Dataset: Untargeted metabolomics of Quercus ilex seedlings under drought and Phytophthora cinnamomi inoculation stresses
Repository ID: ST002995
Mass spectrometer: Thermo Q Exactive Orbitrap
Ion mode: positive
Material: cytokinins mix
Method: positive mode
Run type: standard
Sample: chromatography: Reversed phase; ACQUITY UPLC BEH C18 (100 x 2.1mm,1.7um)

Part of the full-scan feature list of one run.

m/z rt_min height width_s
166.012 5.31 1.2e5 20
115.036 5.34 6.4e5 203
173.981 5.34 2.1e5 24
136.931 5.34 1.2e5 15
182.902 5.35 1.5e5 88
135.117 5.35 1.1e5 8
194.117 5.36 8.6e5 214
520.332 5.36 8.5e5 3
232.973 5.36 1.4e5 36
251.924 5.36 1.3e5 20
167.070 5.36 1.2e5 11
245.063 5.36 1.2e5 8
152.070 5.38 1.5e5 7
207.966 5.38 1.3e5 49
147.044 5.38 1.3e5 11
118.964 5.38 1.2e5 19
153.054 5.39 3.9e5 13
196.012 5.39 1.5e5 4
97.039 5.39 1.3e5 22
130.050 5.39 1.1e5 8
137.029 5.39 1.1e5 10
70.048 5.40 9.6e4 6
338.147 5.42 8.3e5 2
163.971 5.42 2.8e5 67
149.023 5.43 4.4e5 6
130.086 5.43 1.6e5 190
197.118 5.43 1.1e5 8
236.944 5.43 1.0e5 11
239.088 5.46 1.2e5 14
240.925 5.47 1.6e5 83
180.102 5.47 1.3e5 6
163.075 5.49 1.4e6 11
301.127 5.49 3.8e5 3
185.057 5.49 2.8e5 11
118.983 5.49 1.7e5 15
213.185 5.49 1.1e5 7
149.023 5.50 4.9e5 7
238.929 5.50 1.6e5 90
110.009 5.51 1.4e5 12
233.958 5.51 1.1e5 7
324.217 5.51 1.1e5 6
198.007 5.53 2.5e5 217
163.983 5.53 2.1e5 22
207.099 5.53 1.6e5 8
163.111 5.53 1.5e5 13
120.055 5.53 1.2e5 14
137.132 5.53 1.2e5 5
144.102 5.53 1.0e5 8
169.122 5.54 2.4e5 131
196.091 5.54 1.5e5 79
213.159 5.54 1.3e5 10
197.153 5.54 1.2e5 18
211.093 5.54 1.1e5 8
199.133 5.54 1.1e5 27
261.184 5.54 1.0e5 6
153.054 5.55 3.3e5 4
257.959 5.55 1.3e5 14
149.060 5.55 1.2e5 7
158.081 5.57 1.3e5 17
176.092 5.57 1.1e5 9
220.118 5.57 1.0e5 8
147.044 5.57 1.0e5 4
84.044 5.57 9.8e4 6
163.983 5.58 2.7e5 28
141.002 5.58 2.2e5 11
103.131 5.58 1.3e5 7
111.117 5.58 1.3e5 5
81.070 5.59 1.2e5 19
166.012 5.59 1.2e5 6
85.945 5.59 9.7e4 9
191.104 5.61 2.3e5 9
126.989 5.61 1.2e5 6
223.130 5.62 2.3e5 14
209.114 5.62 1.6e5 52
136.062 5.62 1.3e5 9
117.982 5.62 1.3e5 19
130.122 5.62 1.1e5 32
226.141 5.63 8.4e5 3
172.133 5.63 3.6e5 4
118.983 5.63 1.4e5 19
211.093 5.63 1.3e5 9
101.939 5.63 1.2e5 9
153.054 5.65 3.7e5 19
125.071 5.65 1.4e5 57
201.023 5.65 1.1e5 13
329.157 5.66 2.2e5 7
266.934 5.67 2.9e5 265
219.138 5.67 2.1e5 5
152.070 5.67 1.3e5 32
251.924 5.67 1.3e5 8
164.991 5.67 1.2e5 23
103.075 5.69 1.2e6 101
229.140 5.69 2.3e5 11
173.961 5.69 1.1e5 15
98.961 5.69 1.1e5 15
197.118 5.70 1.2e5 9
213.185 5.70 1.1e5 4
194.007 5.71 1.3e6 330
227.128 5.71 1.4e5 22
165.075 5.71 1.4e5 6
138.017 5.71 1.2e5 14
260.001 5.71 1.2e5 11
233.958 5.71 1.1e5 6
221.117 5.71 1.1e5 8
144.102 5.71 9.4e4 9
149.023 5.73 4.6e5 10
237.074 5.73 1.1e5 11
159.016 5.73 1.0e5 6
153.042 5.74 1.3e5 15
97.028 5.74 1.3e5 17
116.011 5.74 1.2e5 12
98.981 5.74 1.0e5 8
141.002 5.75 2.3e5 33
267.120 5.75 1.7e5 3
133.065 5.75 1.6e5 34
195.993 5.75 1.6e5 158
167.071 5.75 9.5e4 8
215.070 5.77 5.5e5 7
148.976 5.77 3.2e5 15
153.992 5.77 1.2e5 14
166.012 5.77 1.0e5 5
237.052 5.78 2.0e5 5
142.961 5.78 1.4e5 11
204.918 5.78 1.3e5 5
143.106 5.79 3.3e5 443
127.112 5.79 2.3e5 157
136.075 5.79 1.8e5 97
280.162 5.79 1.4e5 31
257.959 5.79 1.2e5 12
126.989 5.79 1.1e5 9
197.078 5.81 6.3e5 7
149.023 5.81 4.5e5 11
143.070 5.81 3.6e5 34
175.096 5.82 4.1e5 9
201.148 5.82 1.3e5 23
102.947 5.82 1.1e5 9
125.096 5.83 6.6e5 14
295.927 5.83 1.6e5 150
136.062 5.83 1.4e5 14
147.065 5.83 1.3e5 9
241.122 5.83 1.2e5 30
129.959 5.83 1.1e5 7
208.190 5.85 1.1e6 4
107.070 5.85 8.4e5 5
127.075 5.85 3.5e5 7
331.209 5.85 1.2e5 21
180.159 5.86 6.3e5 4
227.956 5.86 1.6e5 68
151.007 5.87 3.1e5 72
118.981 5.87 2.9e5 14
98.985 5.87 2.8e5 13
190.038 5.87 1.5e5 12
174.985 5.87 1.2e5 16
100.112 5.89 1.6e5 120
127.075 5.90 2.9e5 3
257.136 5.90 1.2e5 6
172.133 5.90 1.1e5 9
239.125 5.90 1.0e5 8
148.002 5.91 1.8e5 276
196.012 5.91 1.6e5 7
97.039 5.91 1.5e5 11
135.044 5.91 1.2e5 25
183.078 5.93 3.1e5 5
208.130 5.93 2.4e5 3
197.010 5.93 2.3e5 169
147.050 5.93 1.3e5 10
167.071 5.93 1.1e5 6
123.117 5.94 5.5e5 5
169.122 5.94 3.3e5 33
197.003 5.94 2.9e5 231
107.085 5.94 2.6e5 17
116.990 5.94 2.4e5 105
223.093 5.94 2.3e5 12
186.149 5.94 2.0e5 3
142.961 5.94 1.4e5 6
161.096 5.95 7.9e5 10
153.054 5.95 3.1e5 6
213.159 5.95 1.5e5 8
196.011 5.95 1.5e5 11
182.902 5.95 1.4e5 43
173.117 5.97 2.7e5 406
201.088 5.97 2.5e5 11
137.025 5.97 2.3e5 228
181.071 5.97 1.5e5 11
136.931 5.97 1.3e5 21
178.995 5.97 1.2e5 23
189.043 5.97 1.2e5 10
269.135 5.98 1.2e5 7
83.085 6.00 1.4e6 89
171.149 6.00 5.6e5 305
148.976 6.00 3.7e5 6
227.974 6.00 2.1e5 277
162.959 6.00 1.5e5 91
232.973 6.00 1.5e5 17
167.971 6.00 1.2e5 6
95.085 6.00 1.2e5 15
101.096 6.01 1.2e6 100
189.037 6.01 1.5e5 11
118.964 6.01 1.3e5 5
223.130 6.02 4.5e5 11
163.060 6.02 3.2e5 22
127.075 6.02 3.2e5 11
191.104 6.02 2.2e5 12
133.101 6.04 1.7e5 7
200.947 6.04 1.4e5 17
109.076 6.04 1.1e5 14
163.111 6.05 1.2e5 10
101.939 6.05 1.1e5 10
142.962 6.06 1.6e5 13
138.017 6.06 1.3e5 19
160.960 6.08 2.1e5 419
192.138 6.08 1.5e5 47
260.001 6.08 1.3e5 18
98.987 6.08 1.3e5 11
158.081 6.08 1.1e5 8
148.976 6.09 2.7e5 6
237.109 6.09 2.6e5 6
144.064 6.09 1.5e5 16
183.138 6.09 1.5e5 66
145.966 6.09 1.2e5 20
98.961 6.09 1.2e5 23
255.120 6.10 2.4e5 7
164.991 6.10 1.2e5 13
182.936 6.10 1.2e5 8
127.075 6.12 3.3e5 12
247.201 6.13 7.0e5 3
170.117 6.13 6.3e5 3
392.287 6.14 1.5e5 64
98.987 6.14 1.2e5 5
183.027 6.16 1.4e5 60
143.035 6.16 1.2e5 9
153.054 6.17 3.4e5 15
196.012 6.17 1.6e5 14
136.062 6.17 1.2e5 14
130.122 6.18 1.4e5 27
125.071 6.18 1.3e5 5
148.976 6.20 2.9e5 117
311.146 6.20 1.5e5 3
220.130 6.21 1.5e6 3
211.094 6.21 1.4e6 5
198.149 6.21 8.4e5 3
217.143 6.21 6.5e5 5
206.138 6.21 3.6e5 4
203.127 6.21 3.5e5 5
171.102 6.21 2.7e5 38
109.065 6.21 2.4e5 9
189.112 6.21 2.0e5 4
285.167 6.21 2.0e5 4
185.117 6.21 1.8e5 8
147.065 6.21 1.5e5 5
135.117 6.21 1.5e5 40
161.009 6.21 1.1e5 7
149.034 6.22 4.1e5 239
141.002 6.22 2.0e5 14
229.140 6.24 1.6e5 5
120.044 6.24 1.3e5 6
221.117 6.24 1.1e5 14
217.047 6.25 2.3e5 8
103.131 6.25 1.3e5 24
163.039 6.26 4.5e5 18
159.065 6.26 1.1e5 7
195.099 6.28 4.6e5 7
172.133 6.28 1.9e5 15
209.078 6.28 1.3e5 14
207.966 6.28 1.2e5 8
159.101 6.28 1.1e5 10
227.125 6.29 4.6e5 6
175.988 6.29 2.1e5 8
143.036 6.29 1.5e5 21
203.008 6.29 1.2e5 7
280.162 6.30 1.4e5 9
126.981 6.30 1.3e5 65
152.070 6.30 1.3e5 15
177.956 6.30 1.1e5 9
232.973 6.32 1.4e5 35
95.085 6.32 1.2e5 23
279.955 6.32 1.1e5 7
153.054 6.33 3.4e5 14
213.145 6.34 1.9e5 3
311.146 6.34 1.8e5 8
133.065 6.34 1.7e5 16
262.916 6.34 1.3e5 27
237.109 6.34 1.3e5 5
175.096 6.34 1.2e5 8
195.102 6.36 5.7e5 6
249.109 6.36 3.8e5 6
165.091 6.36 2.0e5 81
272.185 6.36 1.7e5 8
221.154 6.36 1.6e5 16
144.065 6.36 1.5e5 15
189.043 6.36 1.4e5 31
145.966 6.36 1.1e5 6
207.099 6.37 1.2e5 14
246.989 6.38 2.7e5 295
245.128 6.38 1.5e5 27
196.012 6.38 1.5e5 3
109.065 6.40 2.9e5 7
117.991 6.40 1.4e5 4
301.162 6.41 1.3e5 6
97.065 6.42 1.9e5 332
339.141 6.44 1.6e5 10
130.086 6.44 1.4e5 10
182.936 6.44 1.1e5 10
263.233 6.45 1.5e6 3
256.131 6.45 8.3e5 3
109.101 6.45 8.0e5 5
155.106 6.45 6.4e5 414
187.133 6.45 6.2e5 5
286.212 6.45 4.9e5 3
137.096 6.45 3.0e5 8
98.986 6.45 2.1e5 14
107.085 6.45 1.4e5 28
178.995 6.45 1.4e5 5
142.962 6.45 1.3e5 3
209.153 6.45 1.1e5 6
191.104 6.47 2.1e5 25
196.012 6.47 1.6e5 6
173.977 6.47 1.6e5 64
201.009 6.47 1.4e5 18
97.968 6.47 1.3e5 35
249.025 6.47 1.3e5 12
183.138 6.47 1.3e5 21
251.924 6.47 1.2e5 8
238.929 6.48 1.6e5 88
112.039 6.48 1.5e5 18
152.071 6.48 1.2e5 8
267.925 6.49 1.2e5 16
175.988 6.51 2.1e5 6
141.002 6.51 1.7e5 16
193.119 6.51 1.5e5 7
282.906 6.51 1.2e5 9
70.048 6.51 1.2e5 12
182.902 6.52 1.1e5 17
85.028 6.52 1.1e5 11
334.115 6.53 5.8e5 3
404.243 6.53 2.2e5 3
260.001 6.53 1.3e5 26
138.091 6.55 1.6e5 127
221.154 6.55 1.4e5 10
156.042 6.56 3.7e5 198
153.054 6.56 2.9e5 5
97.039 6.56 1.3e5 19
241.203 6.57 2.7e5 3
267.120 6.57 2.1e5 9
203.052 6.57 1.2e5 7
138.017 6.57 1.0e5 11
127.075 6.59 3.0e5 16
163.983 6.59 2.2e5 10
201.148 6.59 1.5e5 41
253.141 6.59 1.2e5 10
213.185 6.59 1.1e5 5
118.983 6.59 1.1e5 4
213.958 6.60 1.1e5 7
185.989 6.60 1.1e5 5
225.109 6.60 1.1e5 10
327.177 6.61 6.1e5 4
237.171 6.61 3.4e5 39
142.961 6.61 1.5e5 32
72.937 6.61 1.3e5 23
280.162 6.61 1.1e5 6
109.065 6.64 4.7e5 10
151.111 6.64 3.1e5 14
153.054 6.64 2.9e5 7
197.115 6.64 1.8e5 10
211.094 6.65 1.3e6 5
189.112 6.65 8.8e5 3
111.080 6.65 3.9e5 18
157.086 6.65 3.1e5 6
209.033 6.65 1.4e5 5
175.096 6.67 1.5e5 23
241.122 6.67 1.3e5 20
129.959 6.67 1.2e5 10
183.027 6.68 2.0e5 166
331.209 6.69 2.4e5 16
149.096 6.69 1.4e5 4
162.959 6.69 1.3e5 14
200.164 6.71 3.2e5 5
121.101 6.71 1.7e5 118
221.117 6.71 1.3e5 14
183.098 6.71 1.3e5 10
203.008 6.71 1.2e5 10
373.205 6.72 7.7e5 4
222.146 6.72 6.1e5 4
254.172 6.72 4.4e5 4
327.141 6.72 3.8e5 6
251.909 6.72 2.0e5 295
136.075 6.72 1.6e5 32
215.164 6.72 1.4e5 33
223.130 6.72 1.3e5 4
93.012 6.72 1.3e5 11
136.931 6.72 1.3e5 26
209.078 6.72 1.2e5 4
182.936 6.72 1.1e5 11
153.054 6.73 3.3e5 6
237.109 6.73 1.9e5 32
182.041 6.73 1.8e5 10
196.012 6.73 1.5e5 24
130.086 6.73 1.3e5 46
196.091 6.73 1.3e5 6
112.039 6.73 1.1e5 5
